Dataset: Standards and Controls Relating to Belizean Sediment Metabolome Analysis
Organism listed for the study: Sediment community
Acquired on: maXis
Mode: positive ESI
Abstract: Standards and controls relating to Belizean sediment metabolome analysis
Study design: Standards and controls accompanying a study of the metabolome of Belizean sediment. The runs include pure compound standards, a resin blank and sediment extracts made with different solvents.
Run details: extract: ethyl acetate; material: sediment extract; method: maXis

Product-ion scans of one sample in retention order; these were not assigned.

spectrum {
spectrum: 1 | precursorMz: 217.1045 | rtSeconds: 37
#M/Z	relative abundance
103.052	179
121.064	516
148.075	244
149.070	268
157.080	329
159.061	573
161.043	199
193.032	187
194.086	235
217.104	999
}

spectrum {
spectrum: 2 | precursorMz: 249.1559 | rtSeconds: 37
#M/Z	relative abundance
121.064	59
136.058	42
189.041	48
191.090	35
207.047	145
208.052	47
225.061	244
226.062	97
227.094	39
249.155	999
}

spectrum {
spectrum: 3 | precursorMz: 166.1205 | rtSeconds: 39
#M/Z	relative abundance
84.961	57
93.068	63
114.040	63
121.058	117
125.982	79
136.054	60
145.047	79
149.047	65
158.039	79
166.120	999
}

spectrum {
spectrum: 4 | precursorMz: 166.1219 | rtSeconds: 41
#M/Z	relative abundance
79.052	90
84.958	151
105.145	122
107.060	77
118.944	74
120.077	206
121.062	322
149.061	113
154.061	110
166.120	999
}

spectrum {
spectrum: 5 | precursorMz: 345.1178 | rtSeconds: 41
#M/Z	relative abundance
179.055	172
191.058	189
207.046	556
209.069	140
225.062	999
226.065	181
227.035	381
227.169	137
307.139	315
345.121	192
}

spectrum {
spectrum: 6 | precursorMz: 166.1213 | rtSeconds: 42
#M/Z	relative abundance
84.957	150
103.054	122
119.037	81
120.084	120
121.065	103
121.104	139
125.058	61
130.072	64
146.015	81
166.120	999
}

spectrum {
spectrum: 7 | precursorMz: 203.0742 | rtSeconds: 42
#M/Z	relative abundance
115.015	87
117.037	190
121.062	67
123.062	93
145.031	77
150.061	103
161.061	129
172.132	235
185.065	71
203.076	999
}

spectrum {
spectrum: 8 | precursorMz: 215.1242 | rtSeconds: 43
#M/Z	relative abundance
122.067	119
139.072	747
151.072	216
153.087	158
154.074	127
163.085	91
171.108	108
183.090	113
206.077	94
215.126	999
}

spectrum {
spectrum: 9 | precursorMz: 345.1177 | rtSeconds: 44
#M/Z	relative abundance
207.046	301
208.050	128
209.027	112
209.070	134
225.062	999
226.059	181
227.035	524
227.177	170
307.140	265
345.119	260
}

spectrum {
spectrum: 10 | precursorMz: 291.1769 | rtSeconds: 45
#M/Z	relative abundance
131.986	65
133.057	67
147.055	135
157.081	999
158.083	195
165.066	72
170.961	72
193.084	65
200.108	72
267.069	70
}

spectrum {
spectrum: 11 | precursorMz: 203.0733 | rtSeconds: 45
#M/Z	relative abundance
121.065	182
150.077	142
160.083	134
160.835	103
170.181	154
173.049	111
178.075	170
183.939	122
193.091	190
203.076	999
}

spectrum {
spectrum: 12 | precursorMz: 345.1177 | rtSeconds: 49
#M/Z	relative abundance
173.048	161
189.037	241
191.064	145
207.046	220
209.024	121
209.041	210
225.060	999
226.059	158
227.053	269
227.175	285
}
